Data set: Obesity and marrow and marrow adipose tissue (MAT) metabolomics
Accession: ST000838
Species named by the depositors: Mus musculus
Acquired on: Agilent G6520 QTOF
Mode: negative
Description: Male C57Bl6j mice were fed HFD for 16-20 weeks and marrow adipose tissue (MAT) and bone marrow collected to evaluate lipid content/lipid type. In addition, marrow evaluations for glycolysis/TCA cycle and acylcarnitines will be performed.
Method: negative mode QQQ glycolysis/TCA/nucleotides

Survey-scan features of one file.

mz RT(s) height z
269.2 534 5.6e2 -
152.9 535 4.5e2 -
366.9 535 4.0e2 -
487.3 535 3.3e2 -
327.0 536 5.8e2 -
210.9 537 7.4e2 -
197.8 537 4.6e2 -
346.9 537 4.0e2 -
150.9 539 3.9e2 -
154.9 540 6.0e2 -
94.9 541 5.4e2 -
195.8 545 3.9e2 -
266.8 546 6.9e2 -
621.3 546 3.4e2 -
327.0 549 5.2e2 -
253.2 551 8.8e2 -
269.2 551 7.8e2 -
130.1 553 5.2e2 -
171.1 553 4.3e2 -
326.9 556 5.4e2 -
248.0 557 3.8e2 -
261.1 561 3.4e2 -
94.9 567 5.6e2 -
194.9 567 3.3e2 -
270.8 568 6.3e2 -
326.9 568 3.6e2 -
150.9 568 3.4e2 -
250.0 568 3.4e2 -
268.8 569 8.7e2 -
210.9 570 6.5e2 -
503.3 570 2.7e2 -
165.0 573 2.8e2 -
327.0 576 5.8e2 -
346.9 576 4.1e2 -
366.9 578 3.7e2 -
241.2 579 4.1e2 -
150.9 581 3.8e2 -
585.3 585 3.6e2 -
277.1 586 4.7e2 -
117.0 586 4.0e2 -
